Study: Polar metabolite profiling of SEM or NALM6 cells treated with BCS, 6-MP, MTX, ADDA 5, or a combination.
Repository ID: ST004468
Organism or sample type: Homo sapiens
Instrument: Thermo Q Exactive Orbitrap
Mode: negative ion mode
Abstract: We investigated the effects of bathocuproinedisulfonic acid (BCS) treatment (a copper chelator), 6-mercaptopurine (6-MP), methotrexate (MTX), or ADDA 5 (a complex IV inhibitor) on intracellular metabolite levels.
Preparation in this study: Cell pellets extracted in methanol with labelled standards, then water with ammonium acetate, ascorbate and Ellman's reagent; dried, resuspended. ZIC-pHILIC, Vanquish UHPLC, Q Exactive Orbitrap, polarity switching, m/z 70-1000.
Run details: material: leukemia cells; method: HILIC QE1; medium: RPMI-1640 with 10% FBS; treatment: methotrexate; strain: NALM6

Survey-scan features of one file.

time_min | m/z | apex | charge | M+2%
3.07 | 167.958 | 8.3e5 | - | -
3.07 | 397.947 | 7.8e5 | - | -
3.09 | 382.948 | 6.6e6 | - | -
3.09 | 429.936 | 6.1e6 | - | -
3.09 | 339.961 | 2.7e6 | - | -
3.09 | 416.947 | 2.3e6 | - | -
3.09 | 426.968 | 1.7e6 | - | -
3.09 | 333.043 | 1.4e6 | - | -
3.10 | 155.976 | 6.5e6 | - | -
3.10 | 135.986 | 6.0e6 | - | -
3.10 | 291.957 | 5.0e6 | - | -
3.10 | 290.980 | 4.3e6 | 1 | -
3.10 | 151.981 | 4.1e6 | - | -
3.10 | 293.969 | 3.9e6 | - | -
3.10 | 261.966 | 3.5e6 | - | -
3.10 | 123.994 | 3.3e6 | - | -
3.10 | 261.959 | 3.1e6 | - | -
3.10 | 141.955 | 3.1e6 | - | -
3.10 | 113.960 | 3.0e6 | - | -
3.10 | 167.005 | 3.0e6 | - | -
3.10 | 144.959 | 2.9e6 | - | -
3.10 | 108.975 | 2.7e6 | - | -
3.10 | 492.933 | 2.7e6 | - | -
3.10 | 229.977 | 2.7e6 | - | -
3.10 | 123.986 | 2.4e6 | - | -
3.10 | 211.073 | 2.4e6 | - | -
3.10 | 255.063 | 2.1e6 | - | -
3.10 | 199.948 | 2.0e6 | - | -
3.10 | 98.743 | 1.8e6 | - | -
3.10 | 257.869 | 1.7e6 | - | -
3.10 | 812.919 | 1.6e6 | - | -
3.10 | 307.000 | 1.5e6 | - | -
3.10 | 237.052 | 1.4e6 | - | -
3.10 | 258.999 | 1.4e6 | - | -
3.10 | 247.968 | 1.3e6 | - | -
3.10 | 246.975 | 1.3e6 | - | -
3.10 | 168.012 | 1.3e6 | - | -
3.10 | 257.955 | 1.3e6 | - | -
3.10 | 155.963 | 1.3e6 | - | -
3.10 | 643.942 | 1.2e6 | - | -
3.10 | 218.103 | 1.1e6 | - | -
3.10 | 395.995 | 1.1e6 | - | -
3.10 | 139.981 | 1.1e6 | - | -
3.10 | 189.979 | 1.1e6 | - | -
3.10 | 183.000 | 1.0e6 | - | -
3.10 | 139.964 | 1.0e6 | - | -
3.10 | 258.016 | 1.0e6 | - | -
3.10 | 148.994 | 9.6e5 | - | -
3.10 | 200.974 | 8.9e5 | - | -
3.10 | 242.005 | 8.7e5 | - | -
3.10 | 219.982 | 8.7e5 | - | -
3.10 | 243.991 | 8.3e5 | - | -
3.10 | 258.996 | 8.1e5 | - | -
3.10 | 372.958 | 7.7e5 | - | -
3.10 | 200.986 | 7.3e5 | - | -
3.10 | 165.997 | 6.6e5 | - | -
3.10 | 139.994 | 6.1e5 | - | -
3.10 | 241.975 | 5.9e5 | - | -
3.10 | 240.997 | 4.9e5 | - | -
3.10 | 244.008 | 4.5e5 | - | -
3.12 | 258.092 | 1.6e6 | - | -
3.12 | 229.016 | 8.8e5 | - | -
3.12 | 259.002 | 4.3e5 | - | -
3.15 | 201.021 | 2.0e6 | - | -
3.15 | 207.983 | 1.6e6 | - | -
3.15 | 154.997 | 1.2e6 | - | -
3.18 | 215.995 | 3.3e6 | - | -
3.18 | 175.010 | 3.1e6 | - | -
3.18 | 214.987 | 2.1e6 | - | -
3.18 | 120.999 | 1.9e6 | - | -
3.18 | 192.979 | 1.4e6 | - | -
3.18 | 214.995 | 1.1e6 | - | -
3.18 | 201.997 | 8.7e5 | - | -
3.19 | 257.960 | 2.4e6 | - | -
3.19 | 395.000 | 2.1e6 | - | -
3.19 | 258.008 | 1.9e6 | - | -
3.19 | 257.952 | 1.2e6 | - | -
3.19 | 256.974 | 1.1e6 | - | -
3.19 | 275.987 | 9.9e5 | - | -
3.19 | 394.924 | 9.5e5 | - | -
3.19 | 493.937 | 8.0e5 | - | -
3.19 | 307.009 | 4.3e5 | - | -
3.20 | 181.992 | 7.0e6 | - | -
3.20 | 138.002 | 5.9e6 | - | -
3.20 | 73.017 | 5.4e6 | - | -
3.20 | 76.988 | 4.3e6 | - | -
3.20 | 321.966 | 1.1e6 | - | -
3.20 | 627.947 | 6.6e5 | - | -
3.20 | 246.970 | 4.5e5 | - | -
3.23 | 229.977 | 5.7e6 | - | -
3.23 | 154.981 | 5.4e6 | - | -
3.23 | 460.961 | 3.6e6 | - | -
3.23 | 794.936 | 2.4e6 | - | -
3.23 | 154.015 | 1.9e6 | - | -
3.23 | 380.986 | 1.8e6 | - | -
3.23 | 212.018 | 1.5e6 | - | -
3.23 | 139.023 | 1.2e6 | - | -
3.23 | 247.968 | 1.0e6 | - | -
3.25 | 162.002 | 4.8e6 | - | -
3.25 | 234.970 | 2.9e6 | - | -
3.25 | 235.978 | 2.8e6 | - | -
3.25 | 261.966 | 2.2e6 | - | -
3.25 | 367.007 | 1.8e6 | - | -
3.25 | 339.084 | 1.7e6 | - | -
3.25 | 255.233 | 1.4e6 | - | -
3.25 | 237.977 | 9.4e5 | - | -
3.25 | 345.001 | 9.2e5 | - | -
3.27 | 394.987 | 5.4e6 | - | -
3.27 | 382.948 | 3.7e6 | - | -
3.27 | 294.961 | 2.0e6 | - | -
3.27 | 306.962 | 7.7e5 | - | -
3.28 | 793.939 | 5.5e6 | - | -
3.28 | 153.992 | 4.8e6 | - | -
3.28 | 255.063 | 1.3e6 | - | -
3.30 | 394.944 | 6.5e6 | - | -
3.30 | 416.947 | 1.9e6 | - | -
3.31 | 257.964 | 4.5e6 | - | -
3.31 | 246.975 | 2.4e6 | - | -
3.31 | 364.991 | 1.9e6 | - | -
3.31 | 91.728 | 1.8e6 | - | -
3.31 | 230.995 | 1.4e6 | - | -
3.31 | 122.025 | 1.1e6 | - | -
3.36 | 301.011 | 7.1e6 | 1 | -
3.36 | 185.969 | 7.0e6 | - | -
3.36 | 277.975 | 6.6e6 | - | -
3.36 | 228.979 | 6.5e6 | - | -
3.36 | 277.995 | 6.5e6 | 1 | 9
3.36 | 289.954 | 6.1e6 | 1 | 10
3.36 | 274.985 | 5.6e6 | - | -
3.36 | 154.985 | 5.6e6 | - | -
3.36 | 321.985 | 4.6e6 | - | -
3.36 | 164.989 | 4.3e6 | - | -
3.36 | 228.997 | 3.9e6 | - | -
3.36 | 234.970 | 3.9e6 | - | -
3.36 | 277.944 | 3.8e6 | - | -
3.36 | 177.979 | 3.8e6 | - | -
3.36 | 335.017 | 3.6e6 | - | -
3.36 | 225.997 | 3.5e6 | - | -
3.36 | 134.007 | 3.5e6 | - | -
3.36 | 139.985 | 3.1e6 | - | -
3.36 | 492.932 | 3.1e6 | - | -
3.36 | 278.985 | 3.0e6 | 1 | -
3.36 | 411.964 | 3.0e6 | - | -
3.36 | 126.986 | 3.0e6 | - | -
3.36 | 398.957 | 3.0e6 | - | -
3.36 | 366.970 | 2.9e6 | - | -
3.36 | 260.969 | 2.8e6 | - | -
3.36 | 520.964 | 2.8e6 | - | -
3.36 | 226.010 | 2.6e6 | - | -
3.36 | 135.030 | 2.6e6 | - | -
3.36 | 412.955 | 2.4e6 | - | -
3.36 | 241.974 | 1.6e6 | - | -
3.36 | 244.008 | 1.5e6 | - | -
3.36 | 243.990 | 1.5e6 | - | -
3.36 | 383.967 | 1.4e6 | - | -
3.36 | 256.975 | 1.3e6 | - | -
3.36 | 277.962 | 1.2e6 | - | -
3.36 | 286.972 | 1.2e6 | - | -
3.36 | 263.972 | 1.0e6 | - | -
3.36 | 302.967 | 1.0e6 | - | -
3.36 | 333.043 | 1.0e6 | - | -
3.36 | 242.005 | 9.9e5 | - | -
3.36 | 255.234 | 9.9e5 | - | -
3.36 | 275.014 | 9.7e5 | - | -
3.36 | 430.929 | 9.4e5 | - | -
3.36 | 246.970 | 8.5e5 | - | -
3.36 | 231.954 | 7.8e5 | - | -
3.36 | 259.963 | 7.6e5 | - | -
3.36 | 383.952 | 7.1e5 | - | -
3.36 | 308.961 | 6.3e5 | - | -
3.36 | 345.002 | 6.0e5 | - | -
3.39 | 105.019 | 9.7e5 | - | -
3.41 | 322.981 | 4.9e6 | - | -
3.41 | 460.961 | 4.1e6 | - | -
3.41 | 476.956 | 1.8e6 | - | -
3.41 | 228.013 | 7.2e6 | - | -
3.41 | 244.974 | 6.6e6 | - | -
3.41 | 319.970 | 6.3e6 | - | -
3.41 | 274.985 | 3.6e6 | - | -
3.41 | 382.949 | 3.1e6 | - | -
3.41 | 228.997 | 2.9e6 | - | -
3.41 | 289.954 | 2.4e6 | - | -
3.41 | 290.980 | 2.0e6 | - | -
3.41 | 234.970 | 1.8e6 | - | -
3.41 | 99.009 | 1.6e6 | - | -
3.41 | 235.978 | 1.6e6 | - | -
3.41 | 310.978 | 1.6e6 | - | -
3.41 | 340.954 | 1.3e6 | - | -
3.41 | 378.989 | 1.3e6 | - | -
3.41 | 255.063 | 1.2e6 | - | -
3.41 | 230.995 | 1.0e6 | - | -
3.41 | 399.961 | 9.3e5 | - | -
3.41 | 263.991 | 8.9e5 | - | -
3.43 | 301.011 | 3.8e6 | - | -
3.43 | 261.975 | 3.1e6 | 1 | -
3.43 | 256.974 | 1.5e6 | - | -
3.43 | 291.957 | 1.4e6 | - | -
3.44 | 458.910 | 2.9e6 | - | -
3.44 | 492.933 | 2.3e6 | - | -
3.44 | 627.946 | 1.9e6 | - | -
